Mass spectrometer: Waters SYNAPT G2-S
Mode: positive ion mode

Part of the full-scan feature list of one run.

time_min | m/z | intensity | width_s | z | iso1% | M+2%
10.97 | 512.263 | 7.4e3 | 21 | - | - | -
10.97 | 832.133 | 4.7e3 | 34 | - | - | -
10.97 | 848.059 | 4.5e3 | 30 | - | - | -
10.97 | 848.176 | 3.4e3 | 35 | - | - | -
11.03 | 303.230 | 8.9e3 | 60 | - | - | -
11.03 | 558.221 | 7.1e3 | 34 | - | - | -
11.03 | 366.138 | 4.0e3 | 30 | - | - | -
11.03 | 844.835 | 3.5e3 | 25 | - | - | -
11.03 | 849.457 | 3.2e3 | 48 | - | - | -
11.11 | 453.297 | 9.9e3 | 30 | - | - | -
11.11 | 838.448 | 4.2e3 | 43 | - | - | -
11.11 | 849.209 | 4.0e3 | 43 | - | - | -
11.11 | 845.277 | 2.8e3 | 30 | - | - | -
11.18 | 409.308 | 9.9e3 | 60 | - | - | -
11.18 | 423.285 | 6.7e3 | 30 | - | - | -
11.18 | 845.146 | 3.2e3 | 39 | - | - | -
11.18 | 845.993 | 2.7e3 | 44 | - | - | -
11.18 | 814.542 | 2.5e3 | 48 | - | - | -
11.26 | 375.212 | 4.2e3 | 43 | - | - | -
11.26 | 814.470 | 2.6e3 | 39 | - | - | -
11.32 | 425.303 | 5.6e3 | 90 | - | - | -
11.32 | 149.132 | 4.4e3 | 60 | - | - | -
11.47 | 502.294 | 5.6e3 | 16 | - | - | -
11.47 | 231.173 | 3.0e3 | 42 | - | - | -
11.47 | 439.281 | 2.0e3 | 42 | - | - | -
11.53 | 107.086 | 8.0e3 | 16 | - | - | -
11.53 | 221.152 | 7.9e3 | 16 | - | - | -
11.53 | 175.148 | 7.9e3 | 65 | - | - | -
11.53 | 558.313 | 7.6e3 | 43 | - | - | -
11.53 | 243.173 | 7.3e3 | 30 | - | - | -
11.53 | 251.178 | 7.0e3 | 25 | - | - | -
11.53 | 121.101 | 6.7e3 | 21 | - | - | -
11.53 | 189.163 | 6.7e3 | 48 | - | - | -
11.53 | 135.117 | 6.2e3 | 25 | - | - | -
11.53 | 233.152 | 5.0e3 | 21 | - | - | -
11.53 | 269.189 | 4.5e3 | 34 | - | - | -
11.53 | 235.168 | 4.4e3 | 56 | - | - | -
11.53 | 109.101 | 4.2e3 | 69 | - | - | -
11.53 | 175.111 | 4.0e3 | 30 | - | - | -
11.53 | 189.127 | 3.9e3 | 35 | - | - | -
